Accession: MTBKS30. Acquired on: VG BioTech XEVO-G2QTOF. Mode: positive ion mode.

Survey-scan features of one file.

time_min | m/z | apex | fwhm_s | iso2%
1.44 | 84.045 | 1.4e2 | 2 | -
3.91 | 303.050 | 1.7e3 | 3 | -
4.09 | 288.060 | 9.2e1 | 4 | -
4.19 | 287.054 | 1.7e3 | 4 | -
4.19 | 449.122 | 8.8e1 | 2 | -
4.20 | 165.017 | 6.2e1 | 1 | -
4.21 | 288.061 | 1.7e2 | 1 | -
5.24 | 591.290 | 2.4e2 | 2 | -
5.25 | 122.028 | 3.2e1 | 3 | -
5.37 | 123.080 | 1.0e2 | 2 | -
5.38 | 169.086 | 2.6e2 | 5 | -
5.54 | 1121.488 | 1.2e2 | 5 | -
5.55 | 1201.462 | 1.2e3 | 5 | 19
5.55 | 485.258 | 3.3e2 | 6 | -
5.55 | 1203.499 | 1.3e2 | 6 | -
5.55 | 1122.537 | 7.2e1 | 5 | -
5.55 | 751.293 | 4.8e1 | 4 | -
5.57 | 169.085 | 7.6e2 | 4 | -
5.57 | 503.269 | 6.1e2 | 5 | -
5.58 | 299.170 | 4.8e1 | 4 | -
5.81 | 451.255 | 1.5e2 | 9 | -
5.81 | 415.216 | 4.3e1 | 6 | -
5.81 | 1054.462 | 3.8e1 | 7 | -
5.83 | 1090.505 | 2.4e2 | 4 | -
5.83 | 1172.481 | 2.2e2 | 6 | -
5.83 | 434.249 | 6.8e1 | 9 | -
5.83 | 1073.530 | 3.7e1 | 5 | -
5.84 | 1169.487 | 9.5e2 | 6 | -
5.84 | 1170.463 | 8.6e2 | 5 | -
5.84 | 1169.447 | 5.5e2 | 7 | -
5.84 | 469.247 | 4.0e2 | 6 | -
5.84 | 1171.446 | 2.2e2 | 5 | -
5.84 | 1151.457 | 7.0e1 | 8 | -
5.84 | 284.168 | 5.1e1 | 6 | -
5.84 | 1133.444 | 4.3e1 | 6 | -
5.85 | 169.086 | 1.9e3 | 5 | -
5.85 | 567.227 | 1.7e3 | 6 | 13
5.85 | 549.213 | 2.8e2 | 6 | -
5.85 | 1171.490 | 1.5e2 | 8 | -
5.85 | 531.206 | 1.2e2 | 6 | -
5.85 | 452.258 | 1.2e2 | 6 | -
5.85 | 337.164 | 1.1e2 | 7 | -
5.85 | 1071.503 | 1.0e2 | 6 | -
5.85 | 1152.469 | 9.9e1 | 6 | -
5.85 | 1053.506 | 9.7e1 | 6 | -
5.85 | 736.300 | 6.5e1 | 6 | -
5.85 | 1091.548 | 5.2e1 | 5 | -
5.86 | 469.262 | 8.1e2 | 6 | -
5.86 | 1089.521 | 2.6e2 | 6 | -
5.86 | 433.225 | 2.2e2 | 6 | -
5.86 | 735.309 | 2.0e2 | 5 | -
5.86 | 1091.487 | 1.0e2 | 6 | -
5.86 | 1053.484 | 1.0e2 | 8 | -
5.86 | 381.151 | 5.8e1 | 8 | -
5.86 | 1134.451 | 5.4e1 | 6 | -
5.90 | 1035.475 | 7.8e1 | 5 | -
5.90 | 513.195 | 4.4e1 | 7 | -
5.91 | 283.178 | 1.0e2 | 8 | -
5.92 | 1089.466 | 5.2e1 | 9 | -
11.09 | 147.931 | 2.0e2 | 7 | -
11.13 | 149.931 | 2.0e2 | 11 | -
11.14 | 108.904 | 5.7e1 | 11 | -
11.16 | 106.904 | 7.9e1 | 5 | -
12.04 | 224.162 | 9.5e1 | 6 | -
12.05 | 124.111 | 7.7e1 | 7 | -
12.20 | 124.109 | 4.6e1 | 4 | -
13.09 | 141.958 | 1.4e2 | 9 | -
13.10 | 97.967 | 1.4e2 | 6 | -
13.91 | 141.959 | 1.0e2 | 7 | -
13.96 | 100.928 | 2.0e1 | 11 | -
